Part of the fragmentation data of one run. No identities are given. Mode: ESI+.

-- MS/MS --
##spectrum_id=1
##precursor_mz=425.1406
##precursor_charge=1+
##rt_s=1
204.119=0.585
213.143=0.165
244.038=0.778
244.997=0.343
277.138=0.142
333.126=0.200
333.957=0.220
334.959=0.237
336.026=0.446
345.237=0.230
358.900=0.176
365.164=0.155
367.342=0.240
376.023=0.159
377.095=0.152
379.163=0.159
381.139=0.309
387.037=0.241
388.058=0.146
389.016=0.164
394.047=0.286
394.814=0.138
405.206=1.000
406.163=0.983
407.197=0.945
408.131=0.923
409.140=0.240
414.479=0.303

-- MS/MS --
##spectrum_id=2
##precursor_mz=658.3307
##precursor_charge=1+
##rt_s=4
451.238=0.025
477.139=0.047
624.313=0.417
625.326=0.159
626.289=1.000
627.269=0.332
628.244=0.038
640.238=0.058
641.265=0.032

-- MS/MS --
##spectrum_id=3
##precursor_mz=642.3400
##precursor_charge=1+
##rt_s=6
461.282=0.030
477.251=0.025
541.287=0.021
543.305=0.255
544.370=0.067
581.315=0.032
608.271=0.234
609.499=0.142
610.301=1.000
611.277=0.351
612.363=0.091
622.281=0.024
623.185=0.025
624.273=0.076
625.292=0.079
626.296=0.069

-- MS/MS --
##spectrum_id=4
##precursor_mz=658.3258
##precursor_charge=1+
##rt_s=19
451.262=0.026
477.262=0.037
624.324=0.384
625.463=0.188
626.341=1.000
627.268=0.282
640.292=0.052
641.257=0.025

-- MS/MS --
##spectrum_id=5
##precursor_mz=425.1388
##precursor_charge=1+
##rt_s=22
204.100=0.364
213.137=0.097
244.053=0.539
245.144=0.226
261.089=0.098
263.837=0.093
332.932=0.102
333.760=0.153
336.093=0.201
344.181=0.110
345.166=0.172
363.130=0.134
365.048=0.136
367.231=0.120
375.191=0.101
376.333=0.100
377.221=0.119
378.185=0.092
380.041=0.118
381.101=0.308
386.997=0.165
389.101=0.112
401.052=0.104
405.152=1.000
406.155=0.708
407.251=0.686
408.208=0.448
409.231=0.292

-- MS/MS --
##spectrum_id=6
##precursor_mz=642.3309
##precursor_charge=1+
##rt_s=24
451.278=0.020
461.280=0.039
477.232=0.025
543.313=0.274
544.299=0.062
581.312=0.025
608.269=0.244
609.477=0.146
610.308=1.000
611.280=0.373
612.282=0.129
623.242=0.025
624.230=0.078
625.275=0.095
626.286=0.087

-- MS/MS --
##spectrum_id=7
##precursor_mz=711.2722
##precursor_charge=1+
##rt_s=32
405.106=0.087
433.039=0.051
451.119=0.125
467.046=0.085
469.125=0.102
486.979=0.035
561.072=0.076
578.460=0.053
579.094=0.425
580.225=0.051
597.081=0.069
620.279=0.039
650.577=0.035
651.217=0.086
671.323=0.077
672.638=0.043
673.360=0.209
674.490=0.121
675.160=1.000
676.164=0.157
677.243=0.135
678.192=0.051
679.283=0.057
691.174=0.090
692.613=0.240
693.232=0.677
694.221=0.149
695.245=0.048

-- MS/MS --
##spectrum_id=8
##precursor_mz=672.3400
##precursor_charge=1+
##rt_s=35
465.266=0.021
491.239=0.044
572.276=0.120
573.268=0.039
640.270=1.000
641.272=0.363
652.170=0.026
653.187=0.021
654.221=0.062
655.217=0.046

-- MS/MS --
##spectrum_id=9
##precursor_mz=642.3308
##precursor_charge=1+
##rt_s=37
461.307=0.031
463.193=0.027
543.322=0.243
544.319=0.078
581.233=0.040
609.503=0.154
610.307=1.000
611.288=0.374
612.262=0.497
613.277=0.048
623.069=0.025
624.300=0.100
625.275=0.096
626.288=0.174
627.308=0.033

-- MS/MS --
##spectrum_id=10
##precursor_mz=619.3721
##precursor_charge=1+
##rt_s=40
305.125=0.025
313.053=0.028
319.256=0.023
437.170=0.030
484.108=0.061
519.350=1.000
520.369=0.245
521.302=0.026
599.337=0.077
600.195=0.271
601.186=0.110
602.197=0.046

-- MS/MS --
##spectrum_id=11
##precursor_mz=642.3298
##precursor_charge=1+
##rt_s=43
461.307=0.031
463.261=0.026
477.223=0.025
543.323=0.244
544.356=0.071
581.294=0.031
609.546=0.151
610.309=1.000
611.274=0.380
612.279=0.485
613.276=0.025
623.229=0.032
624.312=0.078
625.321=0.089
626.296=0.162
627.253=0.028

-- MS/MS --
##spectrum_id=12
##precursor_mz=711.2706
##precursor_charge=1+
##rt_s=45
393.080=0.031
405.167=0.079
433.091=0.033
451.013=0.134
467.077=0.087
469.101=0.101
487.146=0.038
561.091=0.067
578.505=0.068
579.115=0.423
580.106=0.055
596.401=0.032
597.083=0.058
620.216=0.032
651.247=0.084
665.203=0.030
671.249=0.057
673.318=0.144
675.124=1.000
676.161=0.165
677.253=0.119
678.206=0.046
679.255=0.046
691.206=0.074
692.316=0.122
693.206=0.779
694.180=0.170
695.099=0.038

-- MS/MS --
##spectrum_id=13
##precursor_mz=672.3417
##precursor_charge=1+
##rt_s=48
491.232=0.044
572.299=0.122
573.261=0.037
640.294=1.000
641.288=0.344
652.151=0.024
653.178=0.022
654.237=0.063
655.214=0.040

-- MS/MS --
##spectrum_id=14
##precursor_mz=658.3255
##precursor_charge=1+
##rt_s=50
451.307=0.022
477.229=0.036
479.145=0.026
625.290=0.171
626.320=1.000
627.295=0.346
628.283=0.304
640.298=0.047
641.272=0.027
642.264=0.025

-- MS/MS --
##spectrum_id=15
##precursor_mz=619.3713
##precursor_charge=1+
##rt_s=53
305.042=0.029
313.195=0.024
319.280=0.023
437.142=0.028
484.104=0.067
501.226=0.023
519.303=1.000
520.317=0.267
521.327=0.021
599.342=0.097
600.204=0.286
601.183=0.115
602.152=0.043

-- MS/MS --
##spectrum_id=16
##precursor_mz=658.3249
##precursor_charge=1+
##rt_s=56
268.149=0.032
445.270=0.020
451.363=0.031
475.207=0.033
477.198=0.066
493.230=0.021
622.410=0.020
624.312=1.000
625.321=0.373
626.262=0.853
636.163=0.022
637.192=0.034
638.251=0.037
639.239=0.037
640.279=0.045

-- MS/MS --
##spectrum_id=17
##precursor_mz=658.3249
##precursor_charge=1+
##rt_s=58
477.202=0.031
479.217=0.028
625.254=0.142
626.287=1.000
627.260=0.314
628.266=0.295
640.284=0.049
641.301=0.027

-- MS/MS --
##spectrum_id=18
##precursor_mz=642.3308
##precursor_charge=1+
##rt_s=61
461.226=0.027
463.193=0.022
543.311=0.247
544.343=0.068
581.323=0.026
610.285=1.000
611.291=0.354
612.313=0.481
613.303=0.142
624.234=0.077
625.272=0.088
626.234=0.151
627.236=0.060

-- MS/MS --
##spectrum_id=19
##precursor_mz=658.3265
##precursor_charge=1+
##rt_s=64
268.169=0.046
445.326=0.026
451.354=0.041
475.180=0.030
477.312=0.078
622.306=0.025
624.296=1.000
625.304=0.373
626.260=0.963
636.375=0.033
637.239=0.030
638.247=0.043
639.261=0.041
640.278=0.049

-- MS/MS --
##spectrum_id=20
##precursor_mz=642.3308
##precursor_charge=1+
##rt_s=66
461.281=0.026
543.309=0.250
544.307=0.069
581.288=0.029
610.282=1.000
611.298=0.356
612.278=0.480
613.295=0.146
624.234=0.072
625.275=0.083
626.265=0.155
627.259=0.052

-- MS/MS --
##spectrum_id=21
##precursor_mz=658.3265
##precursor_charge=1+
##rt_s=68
477.227=0.035
626.236=1.000
627.279=0.380
628.287=0.366
629.293=0.099
640.261=0.052
641.266=0.023
642.261=0.029

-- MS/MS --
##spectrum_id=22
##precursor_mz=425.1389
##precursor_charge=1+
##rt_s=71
148.141=0.108
204.095=0.382
244.055=0.411
245.042=0.264
260.852=0.113
264.088=0.140
298.130=0.525
320.871=0.325
334.891=0.202
335.913=0.372
336.746=0.285
345.336=0.231
358.886=0.150
365.041=0.142
366.358=0.189
367.028=0.405
376.037=0.115
381.053=0.689
389.363=0.164
394.251=0.134
395.366=0.200
406.230=0.829
407.166=0.644
408.197=1.000
409.207=0.573
410.135=0.238
415.454=0.212
416.452=0.180

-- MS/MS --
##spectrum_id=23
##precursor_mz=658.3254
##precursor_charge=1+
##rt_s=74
451.259=0.023
477.255=0.028
479.259=0.023
626.274=1.000
627.281=0.335
628.271=0.349
629.266=0.104
640.247=0.048
641.359=0.027
642.266=0.021
643.225=0.021

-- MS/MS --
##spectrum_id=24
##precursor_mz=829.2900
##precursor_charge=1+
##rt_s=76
325.093=0.314
486.254=0.200
486.863=0.671
604.094=0.201
647.026=0.191
648.070=0.514
648.841=1.000
666.805=0.352
696.114=0.113
711.079=0.111
714.094=0.100
715.159=0.121
781.129=0.162
782.090=0.117
783.138=0.132
785.188=0.098
792.206=0.157
793.227=0.113
794.340=0.102
795.352=0.193
796.233=0.135
797.291=0.107
806.332=0.099
809.217=0.352
810.175=0.558
811.222=0.411
812.195=0.195
813.286=0.133

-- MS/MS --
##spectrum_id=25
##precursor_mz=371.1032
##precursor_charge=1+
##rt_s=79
281.228=0.066
282.223=0.044
355.060=1.000
356.022=0.359
357.015=0.201

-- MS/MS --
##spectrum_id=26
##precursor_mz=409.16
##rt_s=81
213.260=0.084
227.241=0.118
277.141=0.066
288.112=0.088
289.105=0.435
290.107=0.074
317.049=0.097
317.861=0.132
318.952=0.109
338.361=0.226
348.274=0.069
349.076=0.081
350.232=0.115
363.123=0.084
365.270=0.093
367.330=0.213
371.072=0.080
373.198=0.082
374.166=0.070
376.345=0.197
379.014=0.097
389.191=0.372
390.144=0.491
391.140=0.437
392.112=0.448
393.268=1.000
398.082=0.066
398.916=0.070

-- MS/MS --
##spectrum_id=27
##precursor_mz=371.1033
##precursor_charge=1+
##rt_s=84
281.248=0.044
282.212=0.027
355.056=1.000
356.040=0.305
357.047=0.171

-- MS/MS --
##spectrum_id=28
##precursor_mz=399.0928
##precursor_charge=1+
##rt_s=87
203.082=0.399
217.086=1.000
218.087=0.108
236.132=0.068
251.191=0.077
267.081=0.065
268.074=0.075
269.106=0.058
283.166=0.082
285.167=0.056
306.923=0.075
307.934=0.095
308.974=0.063
337.020=0.063
338.935=0.108
351.191=0.055
353.177=0.061
366.241=0.069
367.254=0.095
368.408=0.072
377.256=0.081
379.204=0.356
380.207=0.302
381.224=0.243
382.222=0.253
383.231=0.096
388.371=0.089
389.376=0.058

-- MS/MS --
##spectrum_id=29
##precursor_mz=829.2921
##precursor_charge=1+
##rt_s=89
324.916=0.306
486.658=0.688
586.142=0.102
604.138=0.178
647.211=0.108
648.586=1.000
666.834=0.312
681.193=0.083
697.156=0.083
710.904=0.100
714.058=0.101
715.097=0.121
767.221=0.092
781.135=0.217
782.188=0.113
783.232=0.126
784.359=0.082
791.140=0.102
792.238=0.087
793.230=0.090
795.376=0.200
796.452=0.092
808.668=0.125
809.444=0.266
810.285=0.458
811.221=0.306
812.291=0.259
813.407=0.117

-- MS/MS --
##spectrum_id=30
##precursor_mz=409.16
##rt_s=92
212.997=0.143
221.015=0.082
227.189=0.103
229.085=0.061
277.094=0.079
288.144=0.100
289.080=0.432
289.997=0.075
318.087=0.124
319.103=0.105
320.196=0.121
338.358=0.295
347.772=0.074
349.056=0.085
350.262=0.165
365.180=0.083
367.244=0.232
373.166=0.072
376.334=0.193
377.212=0.077
379.255=0.091
389.127=0.422
390.116=0.418
391.147=0.542
392.123=0.715
393.257=1.000
394.352=0.079
398.349=0.064

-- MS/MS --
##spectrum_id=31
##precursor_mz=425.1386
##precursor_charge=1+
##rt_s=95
148.148=0.149
204.120=0.442
244.056=0.544
245.115=0.414
282.159=0.121
295.125=0.169
298.049=0.596
320.914=0.223
334.340=0.305
336.322=0.387
337.049=0.119
345.280=0.235
358.722=0.192
365.264=0.154
366.430=0.146
367.106=0.405
376.362=0.136
381.081=0.646
394.069=0.122
395.092=0.154
396.238=0.133
398.247=0.115
406.040=0.711
407.096=0.874
408.088=1.000
409.133=0.599
410.198=0.365
415.506=0.123

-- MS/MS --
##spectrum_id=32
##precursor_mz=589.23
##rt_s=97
409.170=1.000
425.169=0.107
426.181=0.188
427.047=0.141
457.125=0.118
472.133=0.188
473.130=0.167
474.320=0.195
475.192=0.280
482.950=0.199
498.073=0.225
499.338=0.136
506.467=0.192
507.401=0.397
508.205=0.117
515.253=0.125
528.025=0.103
543.195=0.217
544.177=0.152
545.287=0.105
555.270=0.100
556.226=0.134
557.212=0.141
558.322=0.137
569.196=0.843
570.212=0.758
571.170=0.668
572.245=0.551

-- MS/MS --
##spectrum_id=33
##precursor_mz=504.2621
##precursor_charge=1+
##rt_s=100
118.030=0.164
162.066=0.127
310.219=0.101
313.083=0.967
314.198=0.159
323.021=0.087
324.166=0.079
341.090=0.092
356.200=0.061
370.185=0.107
371.150=0.062
373.201=0.114
387.154=0.348
388.242=0.109
391.206=0.124
412.508=0.065
413.329=0.132
415.138=0.067
458.157=0.097
470.165=0.070
472.160=0.067
484.205=0.500
485.313=0.578
486.197=1.000
487.113=0.367
488.102=0.115
488.954=0.062
493.083=0.084

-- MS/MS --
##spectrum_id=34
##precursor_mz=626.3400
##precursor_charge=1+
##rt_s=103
417.254=0.020
419.259=0.111
420.272=0.045
421.329=0.044
435.280=0.028
443.297=0.031
445.254=0.196
446.245=0.082
447.235=0.094
459.195=0.031
461.263=0.048
462.283=0.024
512.221=0.043
592.334=0.120
594.237=1.000
595.262=0.325
596.273=0.025
606.188=0.068
607.238=0.071
608.284=0.146
609.214=0.102
610.216=0.044

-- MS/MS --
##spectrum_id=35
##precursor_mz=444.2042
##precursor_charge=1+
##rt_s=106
353.063=0.149
353.939=0.079
354.960=0.029
358.819=0.033
398.295=0.031
399.028=0.089
424.208=0.091
425.430=0.126
426.201=1.000
427.185=0.299
428.955=0.438

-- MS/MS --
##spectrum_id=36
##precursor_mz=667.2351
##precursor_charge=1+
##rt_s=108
324.339=0.067
325.108=0.252
409.249=0.096
429.003=0.184
484.326=0.090
485.434=0.113
486.713=0.643
504.378=0.113
533.142=0.081
546.152=0.070
565.313=0.159
576.988=0.085
587.207=0.150
605.035=0.114
610.394=0.068
621.309=0.082
622.303=0.081
630.216=0.068
631.222=0.085
632.586=0.104
633.317=1.000
634.278=0.465
635.301=0.865
636.308=0.271
647.115=0.499
648.181=0.457
649.235=0.671
650.293=0.303

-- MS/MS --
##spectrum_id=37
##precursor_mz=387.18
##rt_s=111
105.122=1.000
126.976=0.307
203.033=0.229
205.075=0.255
206.041=0.816
253.076=0.128
263.056=0.276
265.155=0.182
272.179=0.093
281.044=0.729
290.131=0.091
294.948=0.265
295.947=0.183
296.996=0.362
313.032=0.187
324.937=0.405
326.019=0.086
327.007=0.087
328.106=0.089
339.285=0.100
355.200=0.097
363.437=0.099
367.080=0.352
368.095=0.310
369.099=0.499
370.135=0.399
371.137=0.425
376.403=0.134

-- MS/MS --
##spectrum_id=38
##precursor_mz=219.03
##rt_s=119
72.077=0.198
86.053=0.064
116.144=0.057
119.133=0.132
129.023=0.201
130.044=0.046
132.046=0.049
145.084=0.040
147.128=0.072
148.046=0.080
159.128=0.051
160.092=0.067
161.087=0.075
171.055=0.089
173.080=0.146
174.074=0.058
175.118=0.120
184.993=0.324
187.078=0.042
189.244=0.101
191.049=0.064
199.033=0.565
200.167=0.437
201.110=1.000
202.111=0.345
203.153=0.051
205.079=0.053
211.224=0.047

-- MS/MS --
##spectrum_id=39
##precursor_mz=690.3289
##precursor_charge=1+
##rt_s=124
347.140=0.027
365.165=0.038
509.142=0.260
510.207=0.057
527.196=0.176
528.174=0.050
599.243=0.029
629.158=0.243
630.207=0.065
656.326=0.066
658.234=1.000
659.248=0.343
670.217=0.032
671.169=0.094
672.207=0.049
673.226=0.057

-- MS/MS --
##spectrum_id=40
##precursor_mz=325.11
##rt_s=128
85.084=0.202
127.061=0.285
143.109=0.041
144.984=1.000
211.030=0.182
213.066=0.052
233.266=0.059
234.784=0.089
235.751=0.207
253.005=0.042
270.928=0.715
271.962=0.070
272.808=0.055
277.003=0.051
279.067=0.079
281.077=0.057
288.873=0.364
295.231=0.045
305.047=0.223
306.163=0.180
307.125=0.212
308.060=0.186
309.290=0.433
310.233=0.920
313.946=0.087
314.908=0.120
315.907=0.051
316.904=0.040

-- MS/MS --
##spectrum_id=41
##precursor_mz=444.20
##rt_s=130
353.203=0.152
354.289=0.068
398.845=0.140
424.168=0.087
425.314=0.106
426.182=1.000
427.195=0.304
428.308=0.051
429.018=0.311

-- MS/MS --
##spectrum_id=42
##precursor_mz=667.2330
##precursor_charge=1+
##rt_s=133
324.910=0.281
409.174=0.111
429.146=0.238
485.391=0.088
486.755=0.714
504.244=0.092
533.196=0.114
534.112=0.085
545.011=0.071
551.267=0.074
565.304=0.175
577.326=0.067
587.349=0.107
605.125=0.092
606.340=0.065
621.161=0.094
622.301=0.087
630.243=0.065
632.361=0.080
633.296=1.000
634.267=0.503
635.291=0.835
636.307=0.256
647.207=0.492
648.249=0.504
649.231=0.607
650.262=0.342
651.393=0.089

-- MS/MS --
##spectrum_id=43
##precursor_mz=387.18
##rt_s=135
105.036=1.000
126.985=0.270
203.030=0.229
205.029=0.252
206.029=0.608
253.082=0.119
262.937=0.284
265.046=0.170
272.153=0.107
281.110=0.625
295.047=0.287
295.912=0.178
296.981=0.295
297.859=0.108
312.914=0.151
324.893=0.436
326.023=0.117
328.169=0.092
339.345=0.145
343.244=0.089
362.789=0.271
367.071=0.379
368.121=0.403
369.125=0.576
370.194=0.355
371.228=0.331
376.041=0.124
376.922=0.110

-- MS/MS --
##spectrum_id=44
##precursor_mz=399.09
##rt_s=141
203.030=0.410
217.066=1.000
218.043=0.137
219.105=0.063
236.124=0.062
251.104=0.079
265.022=0.051
266.039=0.054
267.048=0.058
268.056=0.070
269.211=0.056
283.138=0.063
299.114=0.055
307.260=0.088
308.237=0.075
309.222=0.089
339.074=0.056
353.024=0.066
354.286=0.052
367.187=0.064
369.261=0.050
379.137=0.293
380.117=0.248
381.110=0.177
382.158=0.256
383.151=0.062
388.010=0.075
388.930=0.063

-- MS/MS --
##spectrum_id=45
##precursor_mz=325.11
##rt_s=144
85.049=0.134
126.991=0.184
144.957=0.690
211.038=0.205
213.108=0.054
235.797=0.177
262.953=0.042
265.143=0.040
270.924=0.448
271.925=0.059
272.991=0.042
277.212=0.048
279.097=0.081
281.120=0.057
288.862=0.287
293.212=0.044
295.168=0.050
296.345=0.042
305.123=0.133
306.116=0.130
307.229=0.229
308.269=0.167
309.328=0.439
310.245=1.000
314.025=0.101
314.945=0.127
315.872=0.061
316.903=0.042

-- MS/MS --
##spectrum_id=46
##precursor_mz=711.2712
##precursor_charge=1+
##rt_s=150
392.932=0.037
405.132=0.078
433.106=0.042
451.061=0.126
467.045=0.113
469.080=0.101
470.237=0.039
471.162=0.036
487.118=0.035
561.060=0.068
578.425=0.046
579.088=0.459
580.054=0.147
581.076=0.074
597.103=0.071
651.190=0.093
652.208=0.044
675.141=1.000
676.165=0.362
677.152=0.056
678.236=0.055
679.236=0.046
681.281=0.105
692.069=0.088
693.185=0.806
694.194=0.324
695.192=0.109
696.328=0.041

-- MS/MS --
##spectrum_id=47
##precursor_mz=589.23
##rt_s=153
383.243=0.069
409.181=1.000
417.081=0.060
426.123=0.083
427.118=0.100
457.151=0.064
458.207=0.080
472.153=0.117
473.164=0.110
474.163=0.067
475.203=0.186
482.967=0.115
498.276=0.146
499.249=0.069
506.316=0.086
507.399=0.256
508.394=0.071
543.177=0.122
544.157=0.079
545.252=0.069
556.280=0.105
557.434=0.073
558.383=0.117
569.180=0.372
570.190=0.413
571.242=0.450
572.248=0.260
573.338=0.105

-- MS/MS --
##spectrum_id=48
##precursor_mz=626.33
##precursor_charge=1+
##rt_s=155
419.280=0.102
420.269=0.043
421.264=0.052
435.290=0.030
443.170=0.036
444.363=0.023
445.268=0.159
446.290=0.074
447.268=0.150
459.231=0.025
461.224=0.055
462.251=0.028
512.198=0.038
527.386=0.024
592.321=0.133
594.241=1.000
595.283=0.339
596.344=0.034
606.353=0.066
607.262=0.058
608.269=0.127
609.223=0.118
610.292=0.051

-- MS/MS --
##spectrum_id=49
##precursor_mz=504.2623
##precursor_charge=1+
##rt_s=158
118.123=0.218
162.110=0.134
310.202=0.091
313.076=0.849
314.090=0.122
323.055=0.064
324.120=0.081
341.121=0.091
370.133=0.115
371.210=0.070
373.183=0.116
387.061=0.450
388.115=0.081
391.166=0.124
412.920=0.077
415.057=0.093
443.125=0.060
458.160=0.079
459.137=0.061
470.229=0.064
471.109=0.076
473.409=0.057
484.194=0.472
485.218=0.409
486.131=1.000
487.105=0.347
488.115=0.115
493.341=0.069

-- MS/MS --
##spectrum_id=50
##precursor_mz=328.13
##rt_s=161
133.074=0.058
144.969=0.042
147.110=0.035
148.051=0.206
211.046=0.131
213.114=0.059
235.786=0.093
238.292=0.048
239.194=0.044
244.249=0.038
250.909=0.090
252.987=0.044
264.942=0.050
272.088=0.069
279.296=0.063
281.174=0.046
282.200=0.042
283.117=0.042
290.074=0.036
300.955=0.039
308.075=0.067
309.183=0.176
310.179=1.000
310.941=0.459
311.885=0.092
317.285=0.193
318.338=0.061
319.380=0.042

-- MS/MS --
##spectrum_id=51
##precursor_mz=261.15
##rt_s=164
114.029=0.027
129.083=0.056
130.065=0.036
131.095=0.189
132.084=0.032
148.094=0.150
149.082=1.000
150.048=0.131
171.025=0.030
172.133=0.021
185.009=0.072
200.098=0.031
201.104=0.076
213.066=0.041
216.108=0.023
241.116=0.024
242.097=0.063
243.134=0.128
244.144=0.075
245.072=0.043

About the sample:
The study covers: Streptomyces cattleya RLe1, Streptomyces mobaraensis RLe3, Streptomyces albospinus RLe7, Kitsatospora nipponensis RLe10
Mass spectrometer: Thermo Finnigan LTQ-FT-ICR
Study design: Endophytic actinobacteria from Lychnophora ericoides were grown alone and in pairwise co-culture with the fungus Coniochaeta sp. FLe4 or other strains on solid ISP-2. Metabolic profiles were compared by molecular networking to find metabolites induced by microbial interaction.
Sample: extract: acetonitrile:methanol 1:1; medium: ISP-2 agar; treatment: co-culture with Coniochaeta sp. FLe4
Title: Lychnophora Endophytes Coculture 01
